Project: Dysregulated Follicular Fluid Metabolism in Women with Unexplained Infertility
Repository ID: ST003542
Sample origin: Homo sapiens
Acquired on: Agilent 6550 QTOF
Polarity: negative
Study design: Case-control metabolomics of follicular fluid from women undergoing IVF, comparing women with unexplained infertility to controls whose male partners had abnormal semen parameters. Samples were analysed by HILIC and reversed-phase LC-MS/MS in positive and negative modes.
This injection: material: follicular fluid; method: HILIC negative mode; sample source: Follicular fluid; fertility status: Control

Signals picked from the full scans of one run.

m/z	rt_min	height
124.9236	21.42	4.8e2
344.9965	21.42	4.8e2
239.9025	21.42	4.2e2
210.9506	21.44	8.1e2
256.9529	21.44	4.9e2
138.8684	21.44	3.8e2
151.9182	21.44	3.8e2
171.0192	21.44	3.7e2
150.9473	21.44	2.7e2
247.8491	21.45	8.5e2
228.9598	21.45	6.5e2
222.8402	21.45	5.3e2
119.9142	21.45	4.3e2
145.8840	21.45	3.0e2
162.0187	21.47	7.7e2
220.9858	21.47	6.1e2
247.0977	21.47	5.7e2
263.8411	21.47	5.1e2
158.9502	21.47	4.6e2
249.8456	21.49	6.9e2
279.8569	21.49	3.8e2
193.8606	21.50	5.2e2
416.9935	21.50	2.7e2
132.9950	21.52	1.0e3
313.8775	21.52	4.1e2
186.8683	21.54	8.1e2
146.9625	21.54	6.3e2
168.9439	21.54	5.0e2
264.9915	21.54	3.6e2
317.0980	21.54	3.6e2
262.7847	21.54	2.8e2
229.8759	21.55	5.2e2
126.9043	21.55	4.0e2
158.9786	21.59	7.9e2
104.9275	21.59	4.0e2
232.8388	21.59	3.9e2
180.9692	21.62	7.7e2
256.9562	21.62	5.1e2
304.0571	21.62	4.7e2
212.8822	21.62	4.5e2
156.9540	21.62	3.9e2
196.8561	21.64	5.1e2
170.9460	21.64	4.9e2
312.8812	21.66	7.7e2
138.9165	21.66	7.3e2
217.8490	21.66	6.4e2
184.9505	21.66	5.6e2
258.8187	21.66	3.2e2
116.9958	21.67	3.5e2
249.8461	21.69	8.8e2
214.8795	21.69	5.9e2
249.0370	21.69	4.4e2
317.8316	21.69	3.8e2
317.8289	21.71	4.7e2
611.1437	21.71	3.1e2
365.0461	21.72	8.4e2
112.9853	21.72	6.0e2
150.8610	21.72	4.2e2
235.9239	21.74	3.5e2
361.0094	21.74	3.4e2
158.8946	21.77	5.9e2
258.9062	21.77	3.9e2
136.9165	21.81	1.1e3
190.8587	21.81	7.4e2
196.9409	21.81	6.3e2
198.8551	21.81	4.7e2
116.9278	21.83	1.0e3
194.8594	21.83	6.1e2
154.9740	21.83	5.7e2
239.9040	21.83	4.5e2
263.8432	21.83	4.3e2
265.8442	21.84	4.8e2
234.8805	21.84	4.5e2
210.9503	21.84	4.4e2
192.8866	21.84	4.2e2
423.0630	21.84	3.3e2
121.0290	21.84	3.2e2
556.1216	21.84	3.0e2
314.8253	21.84	2.7e2
150.8587	21.86	5.1e2
220.8488	21.86	5.1e2
318.0550	21.86	4.4e2
229.8745	21.88	7.3e2
163.0034	21.88	4.4e2
182.9289	21.88	4.0e2
274.8281	21.88	3.2e2
230.8465	21.89	9.9e2
184.9459	21.89	4.7e2
234.8750	21.89	4.0e2
267.8475	21.91	4.4e2
344.9916	21.91	4.1e2
212.8825	21.93	5.6e2
315.8329	21.93	5.3e2
170.9868	21.93	5.0e2
216.9659	21.93	4.6e2
164.9552	21.93	4.6e2
247.0973	21.93	4.0e2
138.8657	21.93	3.0e2
178.9733	21.94	1.1e3
207.0397	21.94	3.8e2
290.8542	21.94	3.6e2
158.8927	21.98	5.5e2
148.9495	21.98	4.9e2
453.0743	21.98	4.5e2
138.9182	22.01	7.0e2
152.9780	22.01	6.5e2
143.8658	22.01	6.3e2
140.9173	22.01	4.9e2
206.9389	22.03	9.1e2
283.2642	22.03	7.2e2
336.8882	22.03	6.4e2
252.8924	22.03	5.3e2
556.1213	22.05	3.0e2
196.8565	22.06	6.9e2
146.9633	22.08	5.6e2
138.8612	22.10	5.0e2
180.9296	22.11	4.5e2
120.9369	22.11	4.5e2
217.8478	22.13	5.2e2
196.9427	22.13	4.6e2
220.9841	22.13	4.2e2
274.8337	22.13	4.1e2
230.9557	22.16	7.3e2
124.9241	22.16	6.2e2
151.9190	22.16	3.0e2
318.0564	22.20	5.4e2
290.8506	22.20	4.1e2
116.9949	22.20	3.9e2
232.8456	22.22	7.1e2
129.8677	22.22	3.2e2
158.9238	22.23	6.8e2
172.9579	22.23	4.3e2
146.9402	22.23	4.1e2
126.8803	22.23	3.7e2
206.9671	22.25	9.0e2
170.9475	22.25	4.8e2
190.8902	22.25	4.8e2
354.9951	22.25	3.8e2
232.8402	22.27	6.2e2
146.9863	22.27	3.4e2
263.8422	22.27	3.3e2
265.8441	22.28	4.8e2
210.9504	22.28	4.8e2
210.8639	22.28	4.6e2
163.0036	22.28	4.5e2
317.8257	22.28	3.5e2
268.8694	22.30	6.0e2
256.8745	22.30	5.1e2
192.8866	22.30	4.6e2
256.8212	22.30	4.2e2
236.9210	22.30	3.4e2
266.8287	22.32	5.0e2
177.0379	22.33	6.6e2
156.9538	22.33	3.8e2
292.8326	22.33	3.8e2
611.1462	22.33	3.7e2
356.9945	22.33	3.3e2
124.8922	22.37	6.6e2
258.9086	22.37	5.4e2
190.8595	22.37	5.2e2
212.8795	22.37	4.9e2
310.8809	22.37	3.9e2
304.0566	22.37	3.3e2
270.8449	22.37	2.8e2
362.0451	22.37	2.5e2
186.8663	22.41	1.0e3
196.9076	22.41	9.2e2
116.0500	22.41	6.8e2
138.8607	22.41	5.1e2
140.9164	22.41	4.8e2
247.0983	22.41	3.5e2
556.1231	22.41	3.5e2
344.9978	22.42	4.0e2
274.8865	22.44	7.5e2
143.8655	22.44	6.6e2
256.9541	22.44	4.3e2
214.8783	22.46	6.5e2
148.9491	22.46	6.1e2
263.8373	22.46	5.3e2
423.0615	22.46	4.4e2
194.8570	22.47	4.7e2
317.0990	22.49	5.7e2
152.9793	22.49	5.6e2
116.9957	22.49	3.1e2
217.8509	22.51	5.8e2
158.9245	22.51	5.4e2
258.9097	22.51	5.1e2
326.8281	22.51	3.5e2
274.8360	22.52	5.6e2
172.8862	22.52	5.5e2
172.8899	22.56	6.9e2
256.8709	22.56	5.3e2
116.0350	22.60	1.0e3
236.8753	22.60	4.2e2
330.8689	22.60	4.0e2
212.8845	22.61	5.8e2
236.7554	22.63	7.1e2
261.8063	22.63	4.2e2
305.0481	22.65	6.9e2
158.9751	22.65	6.0e2
234.8758	22.65	5.8e2
230.9570	22.65	5.0e2
138.8605	22.65	3.6e2
143.8872	22.66	7.6e2
165.9021	22.66	4.9e2
210.8641	22.66	3.6e2
124.9246	22.66	3.5e2
220.9844	22.66	3.1e2
150.8579	22.66	2.9e2
247.0420	22.68	6.9e2
314.8785	22.68	6.6e2
170.9471	22.68	5.2e2
263.8417	22.68	4.5e2
207.0376	22.68	3.8e2
556.1214	22.68	3.7e2
576.1031	22.68	3.7e2
218.9085	22.68	3.5e2
314.9046	22.70	5.8e2
316.8291	22.70	3.9e2
262.9214	22.71	3.0e2
232.8457	22.75	5.8e2
362.0429	22.75	3.2e2
274.8833	22.78	8.0e2
286.8098	22.78	4.9e2
611.0614	22.78	4.5e2
126.9035	22.78	3.7e2
192.8824	22.78	3.2e2
220.8497	22.79	5.8e2
258.9087	22.81	4.9e2
156.9547	22.81	4.2e2
252.8938	22.81	4.1e2
163.8391	22.84	9.5e2
187.8710	22.84	5.5e2
263.8372	22.86	4.5e2
413.6484	22.86	2.8e2
274.8359	22.89	4.8e2
170.9438	22.89	4.7e2
